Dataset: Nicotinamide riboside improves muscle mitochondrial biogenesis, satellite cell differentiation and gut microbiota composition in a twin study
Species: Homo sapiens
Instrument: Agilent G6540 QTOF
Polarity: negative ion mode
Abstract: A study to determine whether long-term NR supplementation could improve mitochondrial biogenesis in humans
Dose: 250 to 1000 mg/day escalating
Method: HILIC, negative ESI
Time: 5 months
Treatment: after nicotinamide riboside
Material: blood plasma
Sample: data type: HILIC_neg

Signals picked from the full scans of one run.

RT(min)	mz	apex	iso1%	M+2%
1.99	812.993	1.0e3	-	-
2.01	256.987	1.5e3	-	-
2.01	539.000	1.1e3	-	-
2.02	719.000	1.2e3	-	-
2.03	769.001	1.2e3	-	-
2.03	556.990	1.1e3	-	-
2.03	236.981	1.0e3	-	-
2.04	540.991	1.4e3	-	-
2.04	855.000	1.2e3	-	-
2.05	677.000	1.4e3	-	-
2.05	729.001	1.3e3	-	-
2.05	679.002	1.1e3	-	-
2.05	811.004	1.0e3	-	-
2.05	871.003	1.0e3	-	-
2.07	480.993	1.3e3	-	-
2.07	286.985	1.1e3	-	-
2.08	767.003	1.3e3	-	-
2.08	799.000	1.2e3	-	-
2.08	759.002	1.2e3	-	-
2.08	240.990	1.1e3	-	-
2.09	119.036	1.3e3	-	-
2.09	598.992	1.3e3	-	-
2.10	476.991	1.4e3	-	-
2.10	278.986	1.1e3	-	-
2.10	821.003	1.1e3	-	-
2.11	508.993	1.5e3	-	-
2.11	380.990	1.3e3	-	-
2.12	787.005	1.3e3	-	-
2.12	843.002	1.2e3	-	-
2.13	402.990	1.4e3	-	-
2.13	386.992	1.4e3	-	-
2.13	757.009	1.0e3	-	-
2.14	562.250	1.5e3	-	-
2.14	584.232	1.4e3	-	-
2.15	616.992	1.2e3	-	-
2.17	418.989	1.5e3	-	-
2.17	715.000	1.3e3	-	-
2.17	783.002	1.2e3	-	-
2.18	691.002	1.2e3	-	-
2.18	923.005	1.0e3	-	-
2.19	412.993	1.3e3	-	-
2.19	444.990	1.1e3	-	-
2.20	727.001	1.2e3	-	-
2.22	480.991	1.3e3	-	-
2.22	640.991	1.2e3	-	-
2.22	695.000	1.2e3	-	-
2.22	684.993	1.1e3	-	-
2.23	430.993	1.4e3	-	-
2.23	230.989	1.2e3	-	-
2.23	620.993	1.2e3	-	-
2.24	354.989	1.3e3	-	-
2.24	398.992	1.2e3	-	-
2.24	248.961	1.2e3	-	-
2.24	372.992	1.1e3	-	-
2.25	518.993	1.5e3	-	-
2.25	719.006	1.1e3	-	-
2.26	352.992	1.4e3	-	-
2.26	815.003	1.3e3	-	-
2.26	777.003	1.3e3	-	-
2.26	705.001	1.2e3	-	-
2.26	362.991	1.2e3	-	-
2.26	771.008	1.1e3	-	-
2.27	280.986	1.3e3	-	-
2.27	576.992	1.1e3	-	-
2.28	811.005	1.0e3	-	-
2.29	643.001	1.3e3	-	-
2.29	336.991	1.3e3	-	-
2.29	522.992	1.2e3	-	-
2.29	595.002	1.0e3	-	-
2.30	396.993	1.4e3	-	-
2.31	180.987	1.1e3	-	-
2.32	394.987	1.4e3	-	-
2.32	795.002	1.1e3	-	-
2.32	274.990	1.1e3	-	-
2.33	540.991	1.3e3	-	-
2.34	392.989	1.4e3	-	-
2.34	454.993	1.3e3	-	-
2.34	626.993	1.2e3	-	-
2.35	642.993	1.1e3	-	-
2.38	669.000	1.5e3	-	-
2.38	556.993	1.3e3	-	-
2.38	608.993	1.0e3	-	-
2.39	829.005	1.1e3	-	-
2.40	579.002	1.3e3	-	-
2.40	775.002	1.3e3	-	-
2.40	863.001	1.0e3	-	-
2.41	727.002	1.3e3	49	-
2.41	575.004	1.1e3	-	-
2.42	316.991	1.4e3	-	-
2.42	781.001	1.2e3	-	-
2.42	709.003	1.2e3	-	-
2.42	831.001	1.1e3	-	-
2.43	569.005	1.3e3	-	-
2.43	542.990	1.1e3	-	-
2.44	580.993	1.4e3	-	-
2.44	549.002	1.4e3	-	-
2.44	743.001	1.1e3	-	-
2.45	761.005	1.1e3	-	-
2.45	723.003	1.1e3	-	-
2.45	877.001	1.1e3	-	-
2.46	392.993	1.3e3	-	-
2.46	699.003	1.2e3	-	-
2.47	655.006	1.5e3	-	-
2.47	759.001	1.3e3	-	-
2.47	595.004	1.3e3	-	-
2.48	352.992	1.2e3	-	-
2.48	92.007	1.2e3	-	-
2.48	767.001	1.1e3	-	-
2.48	739.003	1.1e3	-	-
2.49	637.001	1.5e3	-	-
2.49	823.002	1.1e3	-	-
2.49	901.001	1.0e3	-	-
2.50	201.036	1.4e3	-	-
2.50	404.991	1.3e3	-	-
2.50	613.000	1.3e3	-	-
2.50	725.007	1.2e3	-	-
2.50	797.000	1.2e3	44	-
2.50	192.990	1.1e3	-	-
2.50	256.990	1.0e3	-	-
2.50	609.002	1.0e3	-	-
2.51	649.000	1.5e3	-	-
2.51	574.992	1.2e3	-	-
2.51	191.019	1.2e3	-	-
2.51	675.000	1.2e3	-	-
2.51	821.003	1.1e3	-	-
2.51	330.988	1.1e3	-	-
2.51	242.989	1.0e3	-	-
2.51	735.001	1.0e3	-	-
2.52	340.993	1.5e3	-	-
2.52	180.985	1.4e3	-	-
2.52	885.549	1.4e3	71	-
2.52	598.993	1.3e3	-	-
2.52	663.000	1.2e3	-	-
2.52	278.988	1.1e3	-	-
2.52	873.006	1.0e3	-	-
2.52	819.000	1.0e3	-	-
2.53	328.993	1.1e3	-	-
2.54	524.993	1.5e3	-	-
2.55	847.003	1.1e3	-	-
2.55	286.987	1.1e3	-	-
2.55	230.988	1.0e3	-	-
2.55	803.008	1.0e3	-	-
2.56	356.991	1.4e3	-	-
2.56	635.002	1.1e3	-	-
2.56	799.002	1.0e3	-	-
2.57	643.000	1.3e3	-	-
2.58	290.991	1.5e3	-	-
2.58	364.990	1.0e3	-	-
2.59	372.993	1.3e3	-	-
2.60	420.992	1.3e3	-	-
2.60	304.993	1.3e3	-	-
2.60	701.001	1.2e3	-	-
2.62	386.992	1.4e3	-	-
2.62	526.993	1.3e3	-	-
2.62	442.993	1.3e3	-	-
2.62	608.993	1.2e3	-	-
2.63	346.993	1.3e3	-	-
2.63	498.992	1.3e3	-	-
2.64	478.990	1.2e3	-	-
2.64	891.005	1.1e3	-	-
2.65	334.989	1.3e3	-	-
2.66	274.992	1.3e3	-	-
2.66	697.002	1.2e3	-	-
2.67	259.000	1.3e3	-	-
2.67	528.992	1.1e3	-	-
2.68	410.988	1.2e3	-	-
2.69	392.989	1.4e3	-	-
2.69	757.005	1.1e3	-	-
2.70	648.992	1.1e3	-	-
2.70	737.001	1.1e3	-	-
2.70	827.008	1.1e3	-	-
2.71	671.001	1.2e3	-	-
2.71	601.003	1.1e3	-	-
2.71	561.001	1.1e3	-	-
2.71	769.001	1.1e3	-	-
2.72	384.990	1.3e3	-	-
2.72	731.000	1.1e3	-	-
2.72	903.002	1.0e3	-	-
2.74	679.004	1.1e3	-	-
2.74	552.992	1.0e3	-	-
2.75	436.992	1.4e3	-	-
2.75	316.991	1.3e3	-	-
2.76	711.003	1.3e3	-	-
2.77	538.990	1.2e3	-	-
2.77	412.988	1.1e3	-	-
2.77	927.005	1.1e3	-	-
2.78	857.000	1.1e3	-	-
2.79	230.989	1.3e3	-	-
2.79	366.991	1.3e3	-	-
2.79	814.991	1.1e3	-	-
2.79	759.003	1.0e3	-	-
2.80	470.993	1.4e3	-	-
2.80	436.993	1.3e3	-	-
2.80	709.001	1.2e3	-	-
2.80	574.992	1.2e3	-	-
2.80	254.989	1.0e3	-	-
2.81	262.993	1.4e3	-	-
2.81	737.000	1.2e3	-	-
2.82	456.991	1.2e3	-	-
2.82	801.003	1.2e3	-	-
